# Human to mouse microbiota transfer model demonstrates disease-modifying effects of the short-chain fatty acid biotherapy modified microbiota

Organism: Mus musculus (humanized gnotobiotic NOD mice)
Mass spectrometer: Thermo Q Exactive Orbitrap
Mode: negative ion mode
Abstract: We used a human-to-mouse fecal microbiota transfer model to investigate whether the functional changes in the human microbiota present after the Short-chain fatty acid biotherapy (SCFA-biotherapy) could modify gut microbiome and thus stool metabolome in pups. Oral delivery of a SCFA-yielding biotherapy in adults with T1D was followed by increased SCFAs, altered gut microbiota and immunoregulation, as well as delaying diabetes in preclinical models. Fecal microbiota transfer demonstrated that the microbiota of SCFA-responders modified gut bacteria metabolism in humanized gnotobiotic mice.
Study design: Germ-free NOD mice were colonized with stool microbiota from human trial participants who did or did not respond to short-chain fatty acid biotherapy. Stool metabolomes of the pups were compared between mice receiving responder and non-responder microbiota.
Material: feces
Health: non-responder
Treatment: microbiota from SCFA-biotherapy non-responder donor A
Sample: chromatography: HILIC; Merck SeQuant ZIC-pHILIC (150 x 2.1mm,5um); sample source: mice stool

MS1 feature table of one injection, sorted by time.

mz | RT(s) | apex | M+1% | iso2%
294.0833 | 842 | 6.0e5 | - | -
223.0245 | 842 | 4.3e5 | - | -
213.0398 | 842 | 3.9e5 | - | -
259.0650 | 842 | 3.1e5 | - | -
208.0199 | 842 | 7.4e5 | - | -
96.9696 | 842 | 6.6e5 | - | -
202.0354 | 842 | 2.9e5 | - | -
391.1351 | 842 | 2.3e5 | - | -
234.0186 | 842 | 2.3e5 | - | -
176.0562 | 843 | 5.0e5 | - | -
190.0508 | 843 | 4.9e5 | - | -
388.1850 | 843 | 3.3e5 | - | -
161.9991 | 843 | 2.0e5 | - | -
305.0874 | 844 | 1.6e6 | - | -
318.0958 | 844 | 1.1e6 | 9 | -
238.0334 | 844 | 3.0e5 | - | -
185.0565 | 844 | 2.9e5 | - | -
210.0771 | 844 | 2.7e5 | - | -
313.0561 | 845 | 3.9e5 | - | -
171.0062 | 846 | 4.7e5 | - | -
222.0980 | 846 | 4.6e5 | - | -
192.9924 | 846 | 2.2e5 | - | -
333.0279 | 847 | 6.7e5 | 15 | -
203.0671 | 848 | 2.3e6 | 9 | -
157.0140 | 849 | 8.0e5 | - | -
295.1294 | 849 | 5.6e5 | 19 | -
203.0560 | 849 | 5.0e5 | - | -
335.1458 | 849 | 4.2e5 | - | -
251.1399 | 849 | 2.7e5 | - | -
90.9712 | 850 | 1.0e6 | - | -
231.0981 | 850 | 4.6e5 | - | -
219.0508 | 851 | 7.5e5 | - | -
262.0390 | 851 | 3.2e5 | - | -
197.0554 | 851 | 2.8e5 | - | -
306.0908 | 852 | 2.0e5 | - | -
281.1254 | 853 | 1.0e6 | 15 | -
261.1089 | 853 | 7.2e5 | - | -
207.9918 | 853 | 5.9e5 | - | -
288.1202 | 853 | 9.5e5 | 14 | -
248.0771 | 853 | 9.0e5 | - | -
364.1247 | 853 | 4.1e5 | - | -
314.0860 | 853 | 3.0e5 | - | -
329.0299 | 854 | 1.6e6 | 13 | -
90.9711 | 854 | 1.0e6 | - | -
164.0114 | 854 | 8.8e5 | - | -
311.1224 | 854 | 4.3e5 | - | -
424.1832 | 854 | 3.1e5 | - | -
158.0456 | 854 | 2.6e5 | - | -
215.0671 | 855 | 3.6e5 | - | -
294.0638 | 855 | 2.1e5 | - | -
245.0424 | 856 | 4.5e5 | - | -
182.9931 | 856 | 3.3e5 | - | -
404.1297 | 856 | 2.1e5 | - | -
178.0719 | 856 | 2.1e5 | - | -
139.0034 | 857 | 2.7e5 | - | -
87.0085 | 857 | 2.7e5 | - | -
377.1674 | 858 | 1.2e6 | 21 | -
320.0440 | 858 | 8.4e5 | 26 | -
509.0926 | 858 | 6.8e5 | 31 | -
371.2179 | 858 | 6.3e5 | - | -
713.4725 | 858 | 5.3e5 | - | -
488.3080 | 858 | 5.1e5 | - | -
146.0575 | 858 | 4.9e5 | - | -
256.0822 | 858 | 4.3e5 | - | -
209.0663 | 858 | 3.5e5 | - | -
96.9696 | 859 | 1.8e6 | - | -
218.0666 | 859 | 1.7e6 | 12 | -
316.1151 | 859 | 9.4e5 | - | -
144.0664 | 859 | 6.9e5 | - | -
319.1145 | 859 | 6.1e5 | - | -
392.1934 | 859 | 5.5e5 | - | -
230.0281 | 859 | 3.1e5 | - | -
336.0723 | 859 | 3.1e5 | - | -
146.0649 | 859 | 2.9e5 | - | -
267.1347 | 859 | 2.6e5 | - | -
289.0507 | 859 | 2.4e5 | - | -
360.1407 | 859 | 2.2e5 | - | -
206.0568 | 860 | 1.0e6 | - | -
315.0821 | 860 | 6.8e5 | - | -
489.3021 | 860 | 6.2e5 | - | -
344.0053 | 860 | 5.2e5 | - | -
237.0070 | 860 | 2.6e5 | - | -
285.0734 | 860 | 2.1e5 | - | -
269.1138 | 861 | 6.3e5 | - | -
85.0291 | 861 | 5.9e5 | - | -
250.0930 | 861 | 4.7e5 | - | -
175.0609 | 861 | 4.4e5 | - | -
146.0558 | 861 | 4.2e5 | - | -
415.1694 | 861 | 3.2e5 | - | -
250.0385 | 861 | 2.5e5 | - | -
428.1679 | 861 | 2.4e5 | - | -
487.3049 | 862 | 1.7e6 | - | -
98.9666 | 862 | 7.6e5 | - | -
274.1282 | 862 | 4.3e5 | - | -
293.0998 | 862 | 3.9e5 | - | -
196.0283 | 863 | 1.3e6 | 9 | -
244.0141 | 863 | 3.7e5 | - | -
374.1558 | 863 | 3.0e5 | - | -
406.0724 | 863 | 2.2e5 | - | -
382.1975 | 863 | 2.1e5 | - | -
107.5219 | 864 | 4.9e5 | - | -
182.0569 | 864 | 3.1e5 | - | -
363.1118 | 864 | 2.7e5 | - | -
320.0981 | 864 | 2.5e5 | - | -
171.0296 | 864 | 3.6e5 | - | -
464.2138 | 864 | 3.5e5 | - | -
288.0712 | 865 | 3.0e5 | - | -
342.1119 | 865 | 2.8e5 | - | -
194.0320 | 866 | 7.0e5 | - | -
174.0769 | 866 | 4.7e5 | - | -
357.1410 | 866 | 2.5e5 | - | -
368.1566 | 866 | 2.4e5 | - | -
277.1403 | 866 | 2.2e5 | - | -
222.0408 | 867 | 2.3e5 | - | -
341.1086 | 868 | 1.5e6 | - | -
256.0937 | 868 | 7.0e5 | 15 | -
311.0556 | 868 | 6.1e5 | - | -
170.0456 | 868 | 4.4e5 | - | -
87.0083 | 868 | 3.7e5 | - | -
145.0504 | 868 | 3.1e5 | - | -
452.1394 | 868 | 2.3e5 | - | -
167.0347 | 868 | 2.2e5 | - | -
156.0664 | 868 | 2.2e5 | - | -
410.1293 | 868 | 2.0e5 | - | -
260.0769 | 869 | 9.7e5 | - | -
255.0507 | 869 | 8.8e5 | - | -
249.0971 | 869 | 4.3e5 | - | -
173.0453 | 869 | 3.6e5 | - | -
187.0248 | 869 | 2.7e5 | - | -
190.0356 | 869 | 2.2e5 | - | -
198.0405 | 870 | 4.8e5 | - | -
286.0586 | 870 | 3.8e5 | - | -
155.0653 | 870 | 3.1e5 | - | -
383.0992 | 870 | 2.4e5 | - | -
166.0225 | 870 | 2.3e5 | - | -
343.1248 | 870 | 2.2e5 | - | -
315.0702 | 870 | 2.0e5 | - | -
118.0508 | 871 | 1.9e6 | - | -
216.0364 | 871 | 6.8e5 | - | -
123.0612 | 871 | 4.4e5 | - | -
311.0991 | 871 | 3.7e5 | - | -
267.0290 | 871 | 3.1e5 | - | -
298.1148 | 871 | 2.7e5 | - | -
278.0879 | 872 | 4.9e5 | - | -
155.0348 | 872 | 2.1e5 | - | -
165.0190 | 873 | 2.3e6 | - | -
362.1086 | 873 | 1.5e6 | - | -
205.0714 | 873 | 7.3e5 | - | -
206.0666 | 873 | 3.2e5 | - | -
232.0277 | 873 | 2.2e5 | - | -
238.0386 | 874 | 7.6e5 | - | -
121.0293 | 874 | 5.9e5 | - | -
227.0227 | 874 | 4.8e5 | - | -
87.0083 | 874 | 3.9e5 | - | -
163.0731 | 874 | 3.0e5 | - | -
245.0281 | 874 | 2.7e5 | - | -
333.7279 | 874 | 2.4e5 | - | -
414.1608 | 874 | 2.1e5 | - | -
367.1044 | 874 | 9.1e5 | - | -
425.1672 | 874 | 2.2e5 | - | -
242.0515 | 875 | 1.3e6 | - | -
153.0165 | 875 | 6.0e5 | - | -
291.1557 | 875 | 3.8e5 | - | -
228.0986 | 875 | 2.1e5 | - | -
141.0166 | 876 | 1.2e6 | - | -
164.0715 | 876 | 1.1e6 | 12 | -
146.0258 | 876 | 4.8e5 | - | -
210.0401 | 876 | 4.2e5 | - | -
301.1039 | 876 | 3.3e5 | - | -
404.1776 | 876 | 2.5e5 | - | -
345.0977 | 876 | 2.5e5 | - | -
200.0562 | 877 | 1.1e6 | - | -
201.0383 | 877 | 8.1e5 | - | -
446.1773 | 877 | 3.0e5 | - | -
303.0175 | 877 | 2.7e5 | - | -
215.0238 | 877 | 2.4e5 | - | -
218.0328 | 877 | 2.2e5 | - | -
130.0619 | 877 | 2.1e5 | - | -
501.0954 | 878 | 5.5e5 | - | -
501.1445 | 878 | 3.0e5 | - | -
163.0247 | 878 | 2.3e5 | - | -
266.0880 | 878 | 2.2e5 | - | -
309.0827 | 878 | 2.1e5 | - | -
270.0611 | 879 | 8.3e5 | - | -
267.1097 | 879 | 2.3e5 | - | -
351.1403 | 879 | 2.1e5 | - | -
314.1353 | 880 | 1.8e6 | - | -
202.0830 | 880 | 9.6e5 | - | -
225.0071 | 880 | 6.7e5 | - | -
316.0671 | 880 | 2.3e5 | - | -
451.1928 | 880 | 2.0e5 | - | -
223.1085 | 881 | 6.2e5 | - | -
501.5961 | 881 | 3.1e5 | - | -
309.1087 | 881 | 2.7e5 | - | -
239.0771 | 881 | 2.0e5 | - | -
88.0402 | 882 | 1.1e6 | - | -
186.0514 | 882 | 2.9e5 | - | -
225.0990 | 882 | 2.1e5 | - | -
187.1085 | 883 | 1.4e6 | 13 | -
1003.1961 | 883 | 3.4e5 | - | -
